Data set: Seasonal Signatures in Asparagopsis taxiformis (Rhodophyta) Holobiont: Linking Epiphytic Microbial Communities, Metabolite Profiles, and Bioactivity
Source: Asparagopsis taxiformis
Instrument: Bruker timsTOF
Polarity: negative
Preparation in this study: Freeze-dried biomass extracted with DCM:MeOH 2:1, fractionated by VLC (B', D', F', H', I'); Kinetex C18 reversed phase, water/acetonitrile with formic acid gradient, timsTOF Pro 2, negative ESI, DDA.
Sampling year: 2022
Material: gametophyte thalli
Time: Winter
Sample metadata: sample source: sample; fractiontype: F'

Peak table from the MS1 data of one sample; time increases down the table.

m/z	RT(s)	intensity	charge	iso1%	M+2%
326.2701	612	1.8e3	-	-	-
771.4416	613	3.9e3	1	51	104
406.2885	613	2.1e3	-	-	-
221.1548	613	2.1e3	-	-	-
704.5738	613	1.9e3	-	-	-
345.2807	613	1.9e3	-	-	-
328.2861	615	4.8e3	-	-	-
734.3096	615	3.1e3	-	-	-
907.2747	615	1.9e3	-	-	-
809.4164	615	1.4e3	-	-	-
834.4913	617	2.4e3	1	67	-
829.5592	617	2.4e3	-	-	-
755.5659	617	2.3e3	-	-	-
731.4471	617	1.8e3	-	-	-
735.4441	617	1.2e3	-	-	-
807.5481	619	2.5e3	-	-	-
784.9539	621	4.4e3	-	-	-
793.5334	621	3.1e3	-	-	-
118.9182	621	2.4e3	-	-	-
714.3392	621	1.4e3	-	-	-
669.3177	623	3.6e3	-	-	-
489.1898	623	1.2e3	-	-	-
825.5726	625	4.4e3	1	62	-
695.3916	625	3.2e3	-	-	-
505.3326	625	2.5e3	-	-	-
367.2624	625	1.4e3	-	-	-
655.3976	626	3.8e3	-	-	-
737.4025	626	2.7e3	-	-	-
815.5444	626	2.1e3	-	-	-
484.3058	626	1.4e3	-	-	-
511.2612	626	1.2e3	-	-	-
640.3034	628	5.2e3	1	34	-
839.5888	628	5.1e3	1	55	-
405.0368	628	2.8e3	-	-	-
393.3739	630	5.2e3	1	31	-
331.2872	630	4.9e3	-	-	-
510.4167	630	4.9e3	-	-	-
182.9888	630	4.0e3	-	-	-
391.0212	630	3.9e3	-	-	-
496.2824	630	3.5e3	-	-	-
665.3781	630	3.4e3	-	-	-
555.2672	630	3.2e3	-	-	-
720.3203	630	1.5e3	-	-	-
1002.3508	632	1.7e3	-	-	-
171.1025	632	1.3e3	-	-	-
743.4109	634	1.6e3	-	-	-
343.2680	634	1.4e3	-	-	-
703.3015	634	1.2e3	-	-	-
365.2652	635	2.9e3	-	-	-
489.2602	635	2.2e3	-	-	-
549.4224	635	1.3e3	-	-	-
727.4176	637	5.3e3	1	45	-
733.4671	637	2.6e3	-	-	-
662.3269	637	2.5e3	-	-	-
719.4533	637	2.5e3	-	-	-
615.3620	637	2.2e3	-	-	-
1012.3788	637	1.9e3	-	-	-
237.0985	637	1.7e3	-	-	-
687.5062	639	4.2e3	-	-	-
713.4038	639	2.8e3	-	-	-
694.3928	639	2.1e3	-	-	-
715.4204	639	1.8e3	-	-	-
1004.3495	639	1.3e3	-	-	-
680.2773	639	1.3e3	-	-	-
745.4093	639	1.2e3	-	-	-
818.3083	641	5.2e3	1	42	-
734.3100	641	5.2e3	-	-	-
729.4325	641	3.1e3	1	58	-
769.4859	641	1.5e3	-	-	-
834.6787	641	1.3e3	-	-	-
830.4954	643	3.0e3	-	-	-
691.5226	643	1.8e3	-	-	-
509.4584	643	1.7e3	-	-	-
531.3724	643	1.5e3	-	-	-
943.1387	645	5.9e3	1	43	74
620.4843	645	5.8e3	-	-	-
941.1393	645	4.4e3	-	-	-
417.3406	645	4.4e3	-	-	-
701.5319	645	3.9e3	-	-	-
351.2031	645	3.7e3	-	-	-
489.3591	645	3.4e3	-	-	-
726.2599	645	3.2e3	-	-	-
141.0170	645	2.9e3	-	-	-
614.3577	645	2.6e3	-	-	-
117.9287	645	2.2e3	-	-	-
688.5113	645	2.2e3	-	-	-
632.2905	645	2.0e3	-	-	-
239.0610	645	1.7e3	-	-	-
625.5047	645	1.7e3	-	-	-
236.1058	645	1.6e3	-	-	-
549.3838	646	5.0e3	1	53	-
161.1004	646	4.8e3	-	-	-
505.3890	646	4.4e3	-	-	-
403.3249	646	3.5e3	-	-	-
491.3740	646	3.4e3	-	-	-
769.5469	646	2.5e3	-	-	-
741.4323	646	2.3e3	-	-	-
130.9443	646	2.2e3	-	-	-
884.5026	646	2.2e3	-	-	-
737.5261	646	1.8e3	-	-	-
652.5886	646	1.7e3	-	-	-
196.9112	646	1.3e3	-	-	-
523.3356	646	1.2e3	-	-	-
655.3960	648	4.2e3	-	-	-
199.1705	648	1.8e3	-	-	-
628.4939	648	1.8e3	-	-	-
363.1852	648	1.8e3	-	-	-
680.4781	648	1.3e3	-	-	-
540.3284	648	1.2e3	-	-	-
196.8428	650	3.9e3	-	-	-
787.5570	650	3.5e3	-	-	-
710.4093	650	2.1e3	-	-	-
642.5084	650	1.8e3	-	-	-
372.3038	652	3.6e3	-	-	-
760.6190	652	2.7e3	-	-	-
825.4865	652	1.6e3	-	-	-
727.4182	654	5.6e3	1	47	-
172.9581	654	5.2e3	-	-	-
850.5102	654	4.8e3	1	58	-
739.4173	654	3.4e3	-	-	-
657.4118	656	3.7e3	-	-	-
753.4332	656	2.8e3	-	-	-
467.2323	656	2.8e3	-	-	-
709.5248	656	2.3e3	-	-	-
696.3957	656	2.2e3	-	-	-
739.4720	656	1.9e3	-	-	-
621.4826	656	1.7e3	-	-	-
886.6604	656	1.7e3	-	-	-
353.3427	658	4.5e3	-	-	-
860.4595	658	4.1e3	1	43	74
870.4877	658	4.1e3	1	50	-
320.9981	658	3.9e3	-	-	-
719.6087	658	3.9e3	-	-	-
718.7248	658	3.8e3	2	99	-
719.4507	658	3.5e3	3	73	-
718.6720	658	3.4e3	2	89	-
705.1722	658	3.2e3	2	83	-
719.7390	658	3.2e3	2	68	-
704.9300	658	3.0e3	-	-	-
705.7148	658	2.8e3	-	-	-
771.4419	658	2.7e3	-	-	-
705.9441	658	2.6e3	-	-	-
705.1101	658	2.6e3	-	-	-
585.3604	658	2.4e3	-	-	-
367.1628	658	2.4e3	-	-	-
755.4245	658	2.4e3	-	-	-
704.5036	658	2.3e3	2	129	-
704.4652	658	2.1e3	3	129	-
797.5548	658	2.0e3	-	-	-
736.5294	658	2.0e3	-	-	-
756.5304	658	1.9e3	-	-	-
129.0558	658	1.9e3	-	-	-
683.5839	658	1.9e3	-	-	-
886.5000	658	1.8e3	-	-	-
645.5130	658	1.8e3	-	-	-
418.3433	658	1.5e3	-	-	-
815.5882	660	5.3e3	1	52	-
707.4271	660	4.5e3	-	-	-
718.5767	660	4.4e3	2	81	-
839.5876	660	4.2e3	1	59	-
221.0672	660	4.1e3	-	-	-
697.4088	660	4.0e3	-	-	-
765.5551	660	3.9e3	-	-	-
719.6764	660	3.8e3	3	67	-
719.5122	660	3.8e3	2	67	-
515.2818	660	3.7e3	-	-	-
631.2889	660	3.6e3	-	-	-
537.3931	660	3.6e3	-	-	-
718.6978	660	3.6e3	3	87	-
647.3063	660	3.6e3	-	-	-
718.6121	660	3.6e3	3	90	-
719.6535	660	3.5e3	2	62	-
718.7632	660	3.5e3	3	100	-
845.6367	660	3.5e3	1	64	-
719.7125	660	3.5e3	3	74	-
705.5379	660	3.5e3	3	68	-
833.6778	660	3.5e3	-	-	-
611.3836	660	3.4e3	1	48	-
704.7009	660	3.4e3	3	79	-
719.4830	660	3.3e3	3	86	-
501.4157	660	3.2e3	-	-	-
357.3196	660	3.2e3	-	-	-
718.8895	660	3.1e3	3	121	-
719.9162	660	3.1e3	-	-	-
718.6592	660	3.1e3	3	100	-
121.0295	660	3.1e3	-	-	-
561.4379	660	3.0e3	-	-	-
704.6719	660	3.0e3	3	101	-
864.5248	660	3.0e3	-	-	-
704.8689	660	2.9e3	-	-	-
720.5537	660	2.9e3	-	-	-
705.7724	660	2.9e3	-	-	-
103.0037	660	2.9e3	-	-	-
718.8346	660	2.9e3	3	105	-
618.2813	660	2.8e3	-	-	-
383.1750	660	2.8e3	-	-	-
705.7440	660	2.7e3	-	-	-
705.9794	660	2.6e3	-	-	-
773.5408	660	2.5e3	-	-	-
705.9089	660	2.5e3	-	-	-
